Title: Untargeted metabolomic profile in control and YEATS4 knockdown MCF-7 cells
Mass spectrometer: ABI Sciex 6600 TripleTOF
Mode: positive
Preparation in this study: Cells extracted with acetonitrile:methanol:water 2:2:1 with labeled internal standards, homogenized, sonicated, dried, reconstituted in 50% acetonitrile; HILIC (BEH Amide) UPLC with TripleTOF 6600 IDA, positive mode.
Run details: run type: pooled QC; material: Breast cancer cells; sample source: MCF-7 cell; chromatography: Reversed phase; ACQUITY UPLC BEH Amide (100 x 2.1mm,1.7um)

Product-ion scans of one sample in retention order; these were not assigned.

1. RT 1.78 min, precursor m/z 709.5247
86.0975	33
146.9859	22
184.0793	999
185.0798	302
186.0811	304
187.0908	54
495.4587	33
517.4382	90
641.4270	196
692.5061	22
700.5063	686

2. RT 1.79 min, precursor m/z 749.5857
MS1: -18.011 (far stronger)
125.0064	35
184.0774	999
185.0874	205
186.0830	87
494.3269	35
497.3625	35
541.3325	35
705.5667	35
709.5853	293
731.5786	108

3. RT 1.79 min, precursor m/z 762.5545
184.0812	999
185.0836	201
186.0830	141
603.5659	23
621.5096	119
749.5688	60

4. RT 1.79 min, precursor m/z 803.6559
184.0812	297
185.0855	46
186.0868	31
621.5131	77
705.5480	46
744.4831	31
762.6303	999
764.3000	31
773.5906	31
785.6412	61

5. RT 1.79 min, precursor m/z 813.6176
86.0988	154
113.1494	77
137.0063	77
184.0774	999
185.0817	231
207.2624	77
325.8210	77
336.3975	77
361.3038	231
362.2902	307
398.1965	77
502.3079	154
503.3227	77
515.4134	77
522.4470	77
550.3915	77
622.5330	77
659.6068	77
664.9957	77
666.2757	77
672.5407	154
678.4506	77
728.5560	77
732.5634	77
733.5946	77
754.4362	77
795.5358	154
803.6507	231

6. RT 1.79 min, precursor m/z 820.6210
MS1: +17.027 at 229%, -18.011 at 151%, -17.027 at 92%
60.9991	96
137.8763	96
184.0793	774
185.0760	191
230.9928	96
242.9885	96
339.2932	96
361.2878	287
362.2794	96
480.3137	96
486.7973	96
491.9644	96
532.3422	96
534.3837	96
547.4841	96
631.6833	96
664.4233	96
667.8438	96
672.3621	96
677.4991	96
678.5604	96
679.5969	999
690.6988	96
733.5946	191
754.4825	191
802.5714	382
813.6697	287
820.6279	969

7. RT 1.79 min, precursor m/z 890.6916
48.9242	95
136.9702	95
140.9177	95
184.0755	381
418.2388	95
601.9994	82
616.2722	82
616.7887	82
623.6907	95
633.7973	82
634.0273	95
634.2325	82
634.7919	82
636.0389	82
637.2658	82
638.6715	82
639.8654	82
644.3489	82
644.8735	82
645.9302	82
646.5590	82
661.5103	95
678.5238	95
679.6078	95
775.5385	95
802.5515	95
820.5876	191
890.6925	999

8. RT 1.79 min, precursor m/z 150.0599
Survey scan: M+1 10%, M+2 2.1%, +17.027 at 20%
41.0397	185
42.0333	92
44.0505	79
45.9462	79
50.0810	79
53.0436	185
65.0428	462
66.0440	92
67.0552	583
68.0497	92
69.9690	79
77.0459	277
78.0346	185
79.0597	92
81.0502	79
82.0579	79
85.9776	79
92.0481	92
93.0662	185
94.0681	999
95.0548	185
106.0686	92
107.0421	92
108.0521	92
109.0110	92
122.0636	462
133.0608	92
150.0635	277

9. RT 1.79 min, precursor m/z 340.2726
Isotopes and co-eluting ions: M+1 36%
43.0544	82
67.0587	82
69.0703	82
87.0442	82
94.0667	82
96.0879	164
113.1089	164
114.0901	164
130.0642	82
170.8692	82
174.0138	82
205.1655	70
206.7972	70
208.1028	70
209.1665	533
209.8724	70
210.1188	70
210.7508	70
212.7632	70
214.1532	70
217.1022	70
219.0718	70
226.2033	82
227.1852	328
228.1627	82
275.1643	82
322.2613	999
340.2697	457

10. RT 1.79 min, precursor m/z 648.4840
89.0619	183
107.0450	61
113.0581	61
133.0868	305
177.1180	122
184.0754	999
259.8459	61
287.1630	61
288.8970	61
328.2963	61
395.7211	52
396.9969	52
402.7073	52
406.0505	52
406.4046	52
412.0393	61
415.2664	52
418.4312	52
420.2616	52
459.2964	61
483.9084	61
507.4707	183
605.7427	61
610.5288	61
623.9431	61
627.7472	61
631.3863	122
648.4899	183

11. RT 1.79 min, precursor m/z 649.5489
40.9857	130
69.0481	111
93.0743	130
134.0662	130
184.0811	999
185.0931	130
201.1393	130
249.1233	130
339.3034	259
414.3418	130
440.2078	111
440.3110	111
442.7059	111
442.8626	111
443.2857	111
443.5076	111
443.8747	111
444.4374	111
444.8553	111
445.1962	111
447.3279	111
499.1314	130
507.4739	130
508.4431	259
579.0638	130
631.3687	130
632.3967	130
649.5425	647

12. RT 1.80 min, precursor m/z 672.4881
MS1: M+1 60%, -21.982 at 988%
86.1001	250
123.9933	250
184.0773	999
185.0739	250
266.3333	250
292.9384	250
316.7849	250
406.4641	250
407.2550	250
459.0133	250
459.3024	250
480.2365	214
480.4397	214
481.1917	214
481.4414	214
482.5398	214
489.3399	250
490.2450	250
493.8674	250
508.3829	250
531.4570	250
557.6720	250
613.3970	500
618.1852	250
647.3666	250
649.5747	500
656.1388	250
672.4784	749

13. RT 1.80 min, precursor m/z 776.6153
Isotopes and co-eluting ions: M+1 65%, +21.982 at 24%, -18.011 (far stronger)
86.1001	24
184.0811	648
185.0835	18
635.5353	24
758.5951	61
776.6108	999

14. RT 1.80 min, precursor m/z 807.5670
184.0811	999
185.0797	139
635.6204	37
666.5438	55
748.5183	37
758.6028	55
761.5126	37
776.6226	542
805.0972	37

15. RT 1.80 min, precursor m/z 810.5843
109.1006	22
125.0016	22
184.0792	999
185.0854	75
186.0829	22
262.0616	32
359.2629	22
666.5547	22
669.5696	54
730.5902	22
751.5242	22
792.5930	22
807.6033	180

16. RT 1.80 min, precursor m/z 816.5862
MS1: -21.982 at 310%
73.0540	46
147.1068	46
164.1648	46
175.9528	46
184.0811	671
185.0854	138
186.0848	92
186.8467	46
231.8414	46
235.8300	46
257.2021	46
310.3495	46
317.3104	46
330.6585	46
339.3060	46
375.6793	46
382.7977	92
536.7805	46
565.0240	46
598.1364	46
598.8619	92
625.2743	46
655.0845	46
669.5515	92
675.5541	92
757.5464	92
759.6018	92
810.6335	999

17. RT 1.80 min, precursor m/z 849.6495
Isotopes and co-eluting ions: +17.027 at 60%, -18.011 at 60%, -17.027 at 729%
63.0555	201
85.9228	201
91.0973	201
184.0792	602
187.0619	201
291.0052	201
291.9818	201
320.8476	201
323.1828	201
446.5346	201
460.7975	201
538.3347	201
576.5336	201
589.7690	172
593.2725	172
594.2451	172
595.0882	172
658.4303	201
675.5615	201
708.5933	201
730.5370	201
747.0080	201
794.5963	201
798.6302	201
801.5879	201
816.6988	602
831.5739	401
849.6569	999

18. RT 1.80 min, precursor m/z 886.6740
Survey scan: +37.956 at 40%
161.9146	86
183.8409	86
184.0811	259
185.0778	86
201.0875	86
278.9914	86
403.8588	86
419.4034	86
487.3026	86
532.7311	86
571.3083	86
586.7559	74
589.3425	74
589.7520	74
591.1077	74
593.6971	74
593.8957	74
594.5500	74
595.2665	74
708.6270	86
758.4944	86
776.0195	86
827.5746	86
831.5658	86
849.6406	173
858.9361	86
868.5722	86
886.6701	999

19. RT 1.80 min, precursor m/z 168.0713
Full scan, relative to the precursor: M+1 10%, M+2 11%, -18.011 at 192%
42.0351	29
53.0395	33
65.0405	60
67.0564	442
77.0409	71
79.0560	37
93.0607	29
94.0667	999
95.0506	23
106.0672	153
110.0627	23
122.0636	601
123.0624	23
148.0441	29
150.0601	824

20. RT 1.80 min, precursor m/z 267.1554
54.0318	51
59.0512	103
65.0428	51
67.0552	205
77.0397	103
78.0359	51
80.0801	51
81.0464	999
94.0694	368
95.0616	51
98.9915	103
101.0661	51
106.0686	154
108.0638	51
118.0951	103
122.0760	829
123.0842	430
124.0904	205
128.0732	103
139.1050	257
150.0618	338
165.1188	103
167.1076	103
209.1421	306
221.1548	103
237.1462	257
239.1654	205
267.1550	205

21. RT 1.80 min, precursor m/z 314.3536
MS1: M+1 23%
41.0406	89
43.0553	178
44.0514	89
55.0562	89
58.0672	178
62.0595	178
71.0867	89
81.0477	89
89.0579	89
97.0436	89
103.0252	89
110.0715	178
115.9091	89
122.0775	178
123.0827	89
124.0920	178
124.8508	89
136.0604	267
162.0398	89
166.0845	89
203.9294	89
205.8142	89
219.8192	89
223.1594	89
237.1440	178
267.1504	178
296.3373	267
314.3558	999

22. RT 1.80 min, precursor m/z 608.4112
54.0783	250
67.9188	250
71.0523	250
87.0468	250
89.0619	999
131.0775	250
133.0916	999
177.1143	999
184.0735	749
221.1464	500
273.1352	250
296.3470	250
314.3583	500
327.2023	250
348.3536	214
352.8455	214
353.0118	214
353.1122	214
353.2257	250
364.2131	214
465.7978	250
467.4250	250
477.7451	250
504.0636	250
572.1081	500
575.0902	250
591.3845	999
605.2654	250

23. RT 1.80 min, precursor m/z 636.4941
89.0579	107
104.9931	107
184.0792	320
192.1883	107
211.2142	107
263.8004	107
343.0570	214
375.7992	92
380.0448	92
380.2531	92
380.9906	92
384.9785	92
394.8856	92
396.1517	92
396.3699	92
397.2658	92
404.7234	92
407.3117	92
408.2227	92
437.9374	107
445.1725	92
450.8929	92
457.3588	92
459.4500	92
466.3196	92
495.4490	999
570.0393	107
608.4124	214

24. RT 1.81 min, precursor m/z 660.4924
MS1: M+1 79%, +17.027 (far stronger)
67.0529	36
149.1113	36
184.0811	144
237.2111	36
252.2384	36
311.2439	36
401.2336	31
403.8164	31
404.4323	31
405.3966	31
408.2795	31
408.4073	31
412.3246	31
418.3134	31
420.0398	31
420.6996	31
422.2172	31
424.0327	31
452.2816	36
462.5036	31
467.5617	31
467.6863	31
469.3807	31
493.3242	36
495.4490	108
496.3817	36
519.4603	999
636.4108	36

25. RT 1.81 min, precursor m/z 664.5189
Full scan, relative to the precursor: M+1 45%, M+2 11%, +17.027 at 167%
184.0792	999
519.4539	23
523.4815	65
664.5171	277

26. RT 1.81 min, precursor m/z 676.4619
184.0811	999

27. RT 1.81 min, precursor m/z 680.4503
184.0792	999
185.0816	216
186.0848	100
676.5151	47

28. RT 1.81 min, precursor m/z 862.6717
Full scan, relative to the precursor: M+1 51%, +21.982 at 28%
124.9969	12
184.0773	579
186.0752	12
208.9186	12
225.9286	12
269.2701	12
330.8860	24
335.9155	12
412.7528	12
575.5015	12
580.4072	12
588.7149	12
603.5449	12
623.5149	12
732.5935	24
751.6321	12
770.5287	12
812.5833	12
830.6056	75
844.5685	12
859.9868	12
862.6636	999

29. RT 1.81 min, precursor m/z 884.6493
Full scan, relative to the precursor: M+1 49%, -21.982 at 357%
55.0260	40
88.9200	40
156.2005	40
184.0773	320
252.8839	40
333.3806	40
341.0401	40
364.6826	40
380.7904	40
513.0962	40
521.4770	34
524.5239	34
526.3504	34
527.9153	34
529.8707	34
530.3334	34
626.5260	79
629.5725	40
632.7395	40
647.4703	40
743.6010	79
785.2352	40
786.6417	40
816.4619	40
825.5625	40
862.6636	999
863.5843	40
884.6500	561

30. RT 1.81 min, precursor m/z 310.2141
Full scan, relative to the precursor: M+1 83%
57.0712	333
59.0479	666
87.0481	333
101.0618	666
136.0718	333
152.0792	333
154.1783	333
168.0608	333
180.0872	333
196.0632	285
196.1852	285
198.0814	666
198.2021	285
202.9350	285
208.1432	666
208.7540	285
209.1298	285
211.2692	285
212.0339	285
214.1613	285
215.0610	285
215.7540	285
216.8826	285
218.1241	333
219.0384	285
236.1472	666
254.1592	333
310.2180	999

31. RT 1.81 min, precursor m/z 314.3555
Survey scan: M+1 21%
44.0504	121
57.0712	121
62.0628	61
69.0655	61
71.0855	121
81.0501	61
85.1014	121
97.1031	61
136.0636	242
137.0670	121
145.1648	61
152.0740	61
200.9598	52
206.0823	52
207.1064	52
207.2237	52
209.0790	52
209.9740	52
217.0834	61
218.1241	61
222.0374	61
234.1129	61
265.9341	61
279.8533	61
296.1218	61
296.3492	182
310.2155	182
314.3556	999

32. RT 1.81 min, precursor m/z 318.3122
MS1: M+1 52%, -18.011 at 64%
56.0492	108
57.0712	216
60.0456	999
64.0019	108
71.0855	108
83.0884	324
97.1044	108
100.0794	108
107.0871	108
113.0595	108
123.8884	108
137.1362	108
148.0884	108
203.1413	92
205.7717	92
205.9794	92
207.9263	92
211.2508	92
212.0830	92
213.8899	92
218.0598	92
225.9179	92
252.2695	216
253.2705	108
255.0988	108
282.2896	216
300.3082	108
314.3630	216

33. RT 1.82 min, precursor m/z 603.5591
69.0270	77
81.0691	77
97.1058	155
103.9774	77
121.1073	155
149.1455	77
179.1398	77
195.9707	77
252.2807	77
265.2699	155
283.1592	77
321.2930	77
357.3473	66
357.9639	66
364.2451	77
367.3711	66
369.8048	66
373.2478	66
378.4134	66
385.8639	66
389.0147	66
391.1297	66
393.1530	66
394.3102	66
429.1322	66
506.2711	77
588.8236	77
603.5513	999

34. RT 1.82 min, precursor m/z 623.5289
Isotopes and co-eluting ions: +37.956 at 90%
67.0540	171
69.0726	200
117.0724	200
184.0791	999
265.2493	200
327.1079	200
339.2954	200
357.1719	171
357.9506	171
359.0043	171
363.6793	171
369.2375	171
371.6828	171
374.1280	171
379.4037	171
380.3706	171
410.2181	200
426.7047	200
427.1461	171
429.8021	171
431.7798	171
435.7957	171
437.3373	171
482.3450	200
550.1040	200
603.5616	999
605.4448	200
623.5250	994

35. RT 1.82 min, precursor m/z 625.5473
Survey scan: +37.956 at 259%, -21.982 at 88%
77.0976	333
93.0702	666
95.0917	333
119.0836	333
121.0779	333
133.1045	333
135.1193	333
163.1525	333
184.0733	666
201.1671	666
203.1913	666
221.0919	333
265.2676	333
334.2431	333
339.3161	999
341.3150	333
341.7695	333
355.0821	333
408.8984	333
412.1474	333
413.1580	333
421.4923	285
423.8703	285
440.3815	333
607.4313	333
619.6638	333
622.6655	333
623.5355	999

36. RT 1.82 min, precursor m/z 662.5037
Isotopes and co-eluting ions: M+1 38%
184.0791	112
521.4766	999

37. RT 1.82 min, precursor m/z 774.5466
184.0791	999
185.0834	36
521.4734	191
662.4785	22
756.5869	96

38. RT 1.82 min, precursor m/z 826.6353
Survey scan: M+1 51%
184.0791	383
262.1524	61
396.3669	61
455.1190	61
481.2807	52
481.8512	52
483.0119	52
485.0990	52
487.4264	52
493.9014	52
499.8535	52
522.3756	61
551.5058	61
561.6179	52
599.5460	52
600.1380	52
623.5145	61
651.5637	61
667.5778	61
682.0272	61
718.4356	61
728.5171	61
741.4942	61
782.6100	244
800.6406	355
808.6454	183
824.0201	61
826.6283	999

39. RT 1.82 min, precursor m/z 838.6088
86.0987	132
184.0810	999
185.0815	132
186.0866	66
262.0751	66
284.2718	66
296.3105	66
339.2928	66
362.2790	66
387.3146	66
454.2889	66
524.9516	56
525.8536	56
526.5693	56
599.5460	56
632.9406	56
679.5337	66
697.6219	66
740.5454	66
753.5516	66
758.5906	66
779.4836	66
795.4912	66
804.5503	66
808.6055	132
820.5945	132
826.6364	263
836.0209	66

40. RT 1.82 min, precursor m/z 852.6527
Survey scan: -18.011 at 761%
184.0791	422
185.0910	105
255.2672	105
262.0660	105
277.2428	105
302.0570	105
411.1409	105
588.1895	90
590.9979	90
592.2183	90
595.7427	90
597.8370	90
598.0672	90
598.2769	90
623.2758	105
696.5905	105
711.5587	105
732.5625	211
737.5234	105
753.7020	105
754.5897	105
816.6540	105
820.6187	105
834.6480	316
835.5577	105
836.0859	105
838.6683	999
852.6617	728

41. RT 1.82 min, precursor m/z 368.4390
60.0870	37
156.9495	37
176.1392	37
177.1534	75
192.8258	37
245.1750	37
249.2784	37
267.0170	32
269.7521	32
269.8907	32
273.1605	32
275.3436	32
281.7727	32
282.2636	32
282.9629	32
283.7057	32
285.2227	32
285.7024	32
288.3261	32
288.7964	32
290.8372	32
291.0194	32
294.1565	32
298.9362	32
299.3251	32
299.8968	32
300.0209	32
368.4359	999

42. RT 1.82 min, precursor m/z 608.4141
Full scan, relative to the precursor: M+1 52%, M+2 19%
45.0362	107
87.0415	107
89.0618	591
117.0998	213
131.0967	107
133.0915	999
175.1036	107
177.1160	426
179.1361	213
184.0771	320
221.1504	107
239.2369	107
265.1692	213
270.9931	107
309.1867	107
355.2463	107
368.4521	426
381.2372	107
382.4373	107
388.7791	107
397.2655	107
467.0692	107
467.3760	107
547.3519	107
552.3477	107
559.6779	107
573.0896	107
591.4114	320

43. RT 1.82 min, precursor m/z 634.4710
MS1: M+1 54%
120.0733	75
133.0915	75
165.8961	75
184.0829	225
415.2689	64
421.4260	64
421.7780	75
424.8807	64
425.3008	64
425.6690	64
426.2607	64
426.6786	64
427.4366	64
432.8376	64
433.7444	64
437.2520	64
464.7970	64
467.4459	64
467.9078	64
471.0504	64
473.4723	64
475.0423	64
475.1679	64
475.3180	64
493.4424	999
586.7997	75
608.3981	75
632.6790	75

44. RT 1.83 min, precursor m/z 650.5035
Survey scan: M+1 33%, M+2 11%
184.0810	999
650.5058	252

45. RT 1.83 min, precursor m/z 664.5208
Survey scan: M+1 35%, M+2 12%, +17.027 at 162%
86.0974	29
184.0791	999
523.4940	40
650.5022	53
664.5166	253

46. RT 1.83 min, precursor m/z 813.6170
77.9130	61
86.0818	61
157.8646	61
184.0810	999
185.0853	182
186.0885	61
352.7475	61
361.2819	182
362.2737	121
387.3091	61
445.6883	61
452.3500	61
453.3309	61
465.4244	61
502.3167	61
503.3157	182
549.5010	61
557.4426	61
620.7067	61
663.4773	61
672.6127	182
679.3286	61
706.5703	61
728.5550	121
754.5318	121
786.6411	121
795.5983	121
804.5782	554

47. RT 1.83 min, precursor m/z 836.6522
184.0810	447
185.0853	15
262.0683	23
385.2871	30
625.5585	15
680.5672	15
804.5981	15
822.6168	41
836.6468	999

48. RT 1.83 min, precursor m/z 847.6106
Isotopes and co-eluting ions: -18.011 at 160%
94.0694	49
124.9937	49
149.8827	49
151.9770	49
184.0771	284
209.9659	49
236.1407	49
262.0637	49
292.2314	49
299.0310	49
300.9930	49
313.2875	49
367.8858	49
382.4648	49
385.2871	97
406.3476	49
427.9656	49
439.9716	49
495.0139	49
507.1475	49
575.5381	49
592.3824	49
667.6141	97
695.5374	49
706.6002	49
829.5846	97
836.6671	999
847.6052	296

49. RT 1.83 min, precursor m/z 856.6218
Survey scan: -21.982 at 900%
125.0031	87
184.0810	175
266.2092	87
386.9247	87
471.5324	87
484.0997	87
539.1694	87
543.7148	87
546.3757	87
598.9440	75
600.5065	75
601.5470	87
603.4581	87
631.9156	87
640.4620	175
645.2831	87
723.0311	175
736.2530	87
755.5783	87
758.5983	175
797.5815	87
811.4173	87
820.5020	87
838.6358	87
847.4129	87
847.6093	262
853.9384	87
856.6140	999

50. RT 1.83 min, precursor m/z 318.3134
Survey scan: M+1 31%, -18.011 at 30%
60.0457	999
67.0587	200
74.0605	200
86.0623	200
107.0871	200
184.2070	200
211.9256	171
213.8182	171
218.7994	171
219.8588	171
220.9354	171
227.0327	171
227.2000	171
228.7745	171
232.9319	171
236.0524	171
238.0864	171
252.1559	171
252.2831	400
252.9532	171
254.2939	171
255.1529	171
256.2249	171
264.2868	200
270.2951	400
282.2922	799
300.2890	200
308.2881	200

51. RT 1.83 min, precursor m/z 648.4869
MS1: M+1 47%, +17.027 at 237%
89.0672	46
125.0063	46
177.1161	46
184.0811	999
282.2969	46
359.2842	40
359.8705	40
360.1985	40
362.1776	40
366.2087	40
366.3351	40
366.7010	40
374.0875	40
381.2046	40
382.2810	40
389.6750	40
392.8384	40
393.1310	40
394.8493	40
403.4381	46
425.6548	40
430.8724	40
437.2495	40
442.9041	40
471.2216	46
488.0351	46
507.4549	253
631.3934	46
